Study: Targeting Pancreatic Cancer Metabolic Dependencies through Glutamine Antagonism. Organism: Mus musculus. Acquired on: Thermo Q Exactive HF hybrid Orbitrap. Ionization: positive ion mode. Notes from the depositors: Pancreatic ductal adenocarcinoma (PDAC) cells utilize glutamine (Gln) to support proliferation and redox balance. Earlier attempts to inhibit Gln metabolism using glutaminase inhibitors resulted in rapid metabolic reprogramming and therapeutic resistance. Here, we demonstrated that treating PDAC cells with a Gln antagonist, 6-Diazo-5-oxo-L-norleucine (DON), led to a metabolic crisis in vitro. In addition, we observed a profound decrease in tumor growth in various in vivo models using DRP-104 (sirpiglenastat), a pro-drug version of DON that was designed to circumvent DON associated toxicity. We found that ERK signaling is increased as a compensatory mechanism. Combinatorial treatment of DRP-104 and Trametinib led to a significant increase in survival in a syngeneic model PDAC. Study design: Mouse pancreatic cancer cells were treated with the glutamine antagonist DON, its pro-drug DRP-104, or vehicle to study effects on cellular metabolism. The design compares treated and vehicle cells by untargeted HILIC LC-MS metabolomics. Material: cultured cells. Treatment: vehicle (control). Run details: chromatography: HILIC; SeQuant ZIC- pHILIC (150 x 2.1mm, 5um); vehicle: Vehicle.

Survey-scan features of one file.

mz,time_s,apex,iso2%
487.5476,257,3.8e4,-
86.0064,257,3.5e4,-
340.2915,257,3.3e4,-
303.3078,257,3.1e4,-
121.9523,259,2.1e5,-
78.0466,259,2.1e5,-
121.9742,259,7.9e4,-
91.0295,259,7.4e4,-
78.0326,259,4.9e4,-
78.0246,261,2.1e5,-
121.9088,261,2.0e5,-
487.7279,261,1.9e5,-
123.3531,261,1.7e5,-
279.0901,261,6.7e4,-
80.0211,261,6.5e4,-
120.0478,261,6.5e4,-
123.0870,261,6.4e4,-
761.6221,261,6.3e4,-
89.0714,261,4.9e4,-
147.0550,261,4.1e4,-
78.0357,262,2.1e5,-
78.0465,262,2.0e5,-
749.6225,262,1.3e5,-
78.0134,262,1.2e5,-
122.9581,262,1.2e5,-
121.8856,262,1.1e5,-
123.0256,262,9.6e4,-
78.0581,262,8.2e4,-
223.1072,262,6.9e4,-
123.0156,262,6.1e4,-
93.7644,262,5.8e4,-
721.5556,262,3.6e4,-
123.0410,264,2.2e5,-
78.0239,264,1.7e5,-
123.1530,264,1.3e5,-
124.0333,264,1.1e5,-
705.5873,264,1.1e5,-
121.9368,264,9.5e4,-
120.0808,264,9.3e4,-
301.4934,264,9.0e4,-
78.0522,264,8.9e4,-
123.0224,264,8.2e4,-
78.0137,264,8.0e4,-
125.1071,264,7.1e4,-
123.1362,264,7.0e4,-
123.0904,264,6.8e4,-
122.9743,264,6.4e4,-
93.7639,264,5.0e4,-
78.0021,264,4.9e4,-
825.6537,264,4.7e4,-
78.0476,265,1.8e5,-
78.0363,265,1.8e5,-
121.9111,265,1.7e5,-
787.6651,265,1.5e5,-
78.0577,265,1.1e5,-
121.9424,265,1.0e5,-
78.0125,265,9.9e4,-
121.9751,265,9.8e4,-
78.0395,265,9.5e4,-
121.8869,265,9.2e4,-
122.6394,265,8.6e4,-
133.0358,265,7.6e4,-
487.5529,265,6.5e4,-
216.7673,265,5.8e4,-
611.0953,265,4.9e4,-
799.6654,265,4.4e4,-
78.0252,267,2.3e5,-
164.0816,267,2.1e5,-
105.0449,267,1.6e5,-
785.6500,267,1.2e5,-
78.0590,267,1.2e5,-
78.0351,267,1.1e5,-
78.0416,267,9.3e4,-
121.9034,267,7.7e4,-
487.9108,267,6.7e4,-
216.7703,267,4.4e4,-
326.2064,267,4.3e4,-
242.2837,267,4.2e4,-
77.9904,267,3.9e4,-
123.3796,268,2.2e5,-
487.7385,268,2.1e5,-
78.0248,268,1.9e5,-
121.9450,268,9.0e4,-
105.9539,268,6.6e4,-
122.8303,268,6.5e4,-
123.2807,268,6.3e4,-
93.7665,268,5.6e4,-
78.0547,268,5.0e4,-
93.7660,268,4.9e4,-
802.6282,268,4.9e4,-
87.2669,268,4.8e4,-
750.6249,268,4.7e4,-
105.2250,268,3.3e4,-
784.6186,268,3.2e4,-
121.9550,270,2.4e5,-
78.0263,270,2.1e5,-
78.0496,270,2.0e5,-
78.0377,270,1.5e5,-
103.9557,270,1.2e5,-
121.9385,270,1.2e5,-
123.4733,270,9.4e4,-
78.0606,270,8.9e4,-
78.0408,270,8.5e4,-
121.9602,270,8.1e4,-
120.0651,270,7.8e4,-
788.6676,270,7.7e4,-
78.0527,270,7.1e4,-
841.6481,270,6.7e4,-
332.3302,270,6.7e4,-
839.6328,270,6.4e4,-
127.0500,270,6.4e4,-
121.9670,270,6.3e4,-
121.9012,270,6.3e4,-
78.0591,270,6.0e4,-
631.6202,270,4.4e4,-
295.0853,270,4.3e4,-
770.5683,270,4.3e4,-
118.0863,270,3.6e4,-
216.0620,270,3.5e4,-
613.5580,270,3.1e4,-
122.7585,271,2.2e5,-
122.7336,271,2.1e5,-
78.0264,271,2.1e5,-
123.3783,271,2.0e5,-
123.3533,271,1.8e5,-
78.0147,271,1.2e5,-
125.0709,271,5.9e4,-
143.0814,271,5.5e4,-
78.0508,271,5.0e4,-
640.5854,271,4.7e4,-
226.0028,271,4.5e4,-
487.5624,271,4.3e4,-
77.9980,271,4.2e4,-
778.5701,271,4.1e4,-
123.0727,273,1.7e5,-
78.0140,273,1.2e5,-
168.0958,273,1.2e5,-
749.6103,273,8.0e4,-
121.9660,273,7.1e4,-
97.0400,273,7.1e4,-
734.6004,273,6.1e4,-
237.9107,273,5.6e4,-
78.0029,273,5.5e4,-
78.0372,274,1.9e5,-
78.0486,274,1.8e5,-
78.0598,274,1.1e5,-
121.9781,274,1.1e5,-
120.0657,274,9.7e4,-
121.9408,274,8.5e4,-
487.9183,274,5.9e4,-
121.9586,274,5.3e4,-
227.1746,274,5.2e4,-
826.6656,274,3.6e4,-
812.6945,274,3.4e4,-
121.8886,275,7.6e4,-
123.0828,275,5.5e4,-
185.0765,275,3.8e4,-
310.3095,277,3.3e4,-
139.0976,278,3.9e4,-
639.5736,278,3.3e4,-
401.3404,279,5.3e4,-
170.0922,279,3.7e4,-
352.3200,279,3.7e4,-
487.9106,279,3.6e4,-
78.0480,280,1.3e5,-
792.5869,280,3.3e4,-
123.0807,282,1.7e5,-
666.6014,282,3.3e4,-
282.1189,283,5.7e4,-
121.8880,283,3.6e4,-
243.2062,283,3.3e4,-
212.1511,284,1.1e5,-
78.0138,284,4.5e4,-
213.0940,285,1.4e5,-
121.9112,285,1.0e5,-
206.0245,285,7.9e4,-
172.0966,285,4.7e4,-
69.0454,285,4.5e4,-
126.0661,285,4.5e4,-
223.1075,287,1.4e5,-
148.0425,287,1.3e5,-
487.7445,287,5.6e4,-
193.1084,287,5.1e4,-
828.6816,287,3.8e4,-
212.2063,288,3.2e4,-
78.0485,290,9.4e4,-
130.0321,290,9.3e4,-
143.1541,290,5.2e4,-
263.0955,290,3.1e4,-
213.0943,291,1.6e5,-
86.0453,291,1.3e5,-
84.0450,291,1.3e5,-
170.1174,291,5.2e4,-
130.0862,293,2.0e5,-
148.0967,293,1.2e5,-
133.0358,293,9.6e4,-
115.0254,293,7.0e4,-
366.2098,293,3.5e4,-
149.0597,293,3.1e4,-
136.0616,294,8.7e4,-
112.0217,294,6.5e4,-
214.2522,294,6.1e4,-
211.9829,294,3.3e4,-
152.0496,295,1.3e5,-
178.0332,295,8.9e4,-
726.5431,295,3.2e4,-
419.3142,296,5.7e4,-
257.1643,296,4.3e4,-
132.1018,296,3.7e4,-
263.1386,296,3.5e4,-
78.0360,298,6.4e4,-
399.2057,298,3.2e4,-
182.0403,299,1.0e5,-
121.9099,299,9.2e4,-
121.9534,299,6.6e4,-
179.0412,299,4.8e4,-
227.1749,299,3.5e4,-
213.0947,300,1.7e5,-
181.0478,300,7.2e4,-
173.1647,302,4.9e4,-
121.9104,303,8.4e4,-
78.0485,303,8.0e4,-
121.9334,304,1.2e5,-
146.0268,304,7.3e4,-
195.1226,306,3.8e4,-
515.4115,306,3.4e4,-
186.2215,306,3.2e4,-
121.9340,307,1.1e5,-
106.0865,307,4.6e4,-
169.0720,307,3.2e4,-
398.2023,308,1.8e5,-
212.0402,308,1.1e5,-
203.1388,308,9.9e4,-
78.0263,308,8.0e4,-
125.0709,308,5.5e4,-
121.9554,310,8.9e4,-
147.9835,310,5.6e4,-
134.0811,310,4.5e4,-
180.1017,310,3.4e4,-
357.3466,310,3.3e4,-
253.1177,311,6.2e4,-
121.9351,311,6.0e4,-
113.0711,311,5.2e4,-
233.1492,311,5.2e4,-
109.1014,311,3.4e4,-
212.1517,312,1.2e5,-
134.0599,312,1.1e5,-
83.0610,312,7.6e4,-
78.0485,313,7.6e4,-
121.9559,315,6.0e4,-
124.0757,315,3.4e4,-
121.9461,315,3.3e4,-
275.0811,316,8.5e4,-
326.2065,316,4.9e4,-
243.1489,316,3.6e4,-
301.4968,318,1.4e5,-
242.2221,319,1.0e5,-
121.9314,319,8.5e4,-
78.0485,319,8.2e4,-
121.0397,319,5.1e4,-
78.0139,319,4.2e4,-
244.1903,319,4.1e4,-
212.0385,320,1.4e5,-
137.0456,320,8.9e4,-
121.9536,320,8.4e4,-
124.0394,320,6.3e4,-
214.1012,320,4.1e4,-
273.0699,320,4.0e4,-
217.1069,322,4.0e4,-
212.1499,325,1.3e5,-
121.9324,325,1.1e5,-
272.0774,325,9.1e4,-
734.6020,325,4.2e4,-
116.0707,326,8.6e4,-
78.0477,326,8.5e4,-
78.0363,326,7.0e4,-
232.1540,328,8.6e4,-
78.0244,328,7.7e4,-
705.5886,328,7.1e4,-
487.7259,328,4.3e4,-
78.0589,328,3.8e4,-
228.1225,328,3.7e4,-
202.1797,328,3.3e4,-
78.0363,329,6.3e4,-
212.2079,329,3.8e4,-
183.1015,330,9.7e4,-
152.0817,330,4.6e4,-
357.2122,332,4.0e4,-
151.0613,332,3.9e4,-
212.8282,332,3.6e4,-
78.0252,333,7.5e4,-
78.0365,333,6.0e4,-
284.3305,333,5.7e4,-
121.9095,334,9.1e4,-
212.1505,336,1.4e5,-
121.9341,336,9.4e4,-
212.2060,336,4.2e4,-
138.0661,336,3.5e4,-
78.0136,336,3.3e4,-
121.8876,336,3.1e4,-
121.9113,337,8.7e4,-
78.0253,337,8.2e4,-
78.0372,337,6.5e4,-
121.9558,337,5.8e4,-
837.6162,338,3.4e4,-
256.2993,338,3.2e4,-
269.1602,339,1.0e5,-
78.0477,339,8.5e4,-
763.5938,339,6.5e4,-
237.0866,339,3.4e4,-
194.0479,339,3.3e4,-
216.0619,339,3.2e4,-
212.0391,341,1.3e5,-
121.9520,341,6.8e4,-
384.2199,341,4.8e4,-
189.1232,342,1.9e5,-
198.0549,342,5.0e4,-
211.0981,342,3.6e4,-
121.9307,343,9.2e4,-
236.0725,343,5.8e4,-
78.0587,343,3.8e4,-
269.1068,345,6.1e4,-
212.1516,346,1.2e5,-
212.0400,346,1.1e5,-
88.0761,346,9.4e4,-
78.0231,346,6.6e4,-
78.0458,347,6.5e4,-
487.7243,347,5.0e4,-
370.3539,347,4.5e4,-
111.0555,347,4.3e4,-
212.1264,347,3.7e4,-
213.0948,348,2.2e5,-
78.0361,348,6.3e4,-
310.2580,348,3.7e4,-
128.0706,348,3.2e4,-
78.0474,350,8.3e4,-
121.9532,350,8.1e4,-
212.1523,353,1.3e5,-
212.0402,353,1.1e5,-
78.0362,353,6.3e4,-
214.1797,353,3.8e4,-
332.3303,353,3.1e4,-
121.9543,355,8.1e4,-
78.0476,355,7.9e4,-
238.1070,359,4.9e4,-
88.0398,359,3.1e4,-
121.9322,360,1.0e5,-
121.9096,360,8.5e4,-
78.0359,360,7.1e4,-
279.1584,360,3.9e4,-
286.3097,360,3.7e4,-
219.1336,361,1.8e5,-
176.0375,361,1.1e5,-
148.0425,361,9.4e4,-
78.0477,361,7.5e4,-
99.0556,361,6.6e4,-
212.2078,361,4.5e4,-
248.1341,361,3.4e4,-
183.0762,361,3.4e4,-
260.1598,363,8.3e4,-
302.9165,363,4.8e4,-
191.0483,363,3.9e4,-
370.3540,363,3.7e4,-
487.7389,363,3.6e4,-
160.0966,363,3.6e4,-
78.0464,367,8.5e4,-
78.0351,367,6.7e4,-
247.1106,367,5.9e4,-
239.1748,367,3.5e4,-
212.1500,368,1.5e5,-
180.0444,368,1.1e5,-
126.1026,368,3.3e4,-
78.0593,368,3.1e4,-
150.1123,369,1.6e5,-
121.9326,369,1.1e5,-
121.9541,369,8.8e4,-
78.0478,369,8.5e4,-
78.0355,369,6.9e4,-
763.5999,369,6.5e4,-
95.0859,369,4.1e4,-
223.1074,369,3.5e4,-
844.6734,369,3.1e4,-
225.9477,371,2.0e5,-
202.1070,371,1.0e5,-
119.0353,371,6.9e4,-
136.0902,371,6.5e4,-
121.9296,372,1.2e5,-
78.0234,372,8.6e4,-
487.7286,372,5.8e4,-
78.0132,372,3.3e4,-
121.9286,373,1.1e5,-
347.1484,373,9.5e4,-
121.9076,373,8.1e4,-
204.1229,375,2.0e5,-
121.9065,375,9.0e4,-
138.1275,375,8.2e4,-
78.0452,375,7.2e4,-
228.2068,375,3.3e4,-
128.9535,375,3.2e4,-
303.9245,376,7.0e4,-
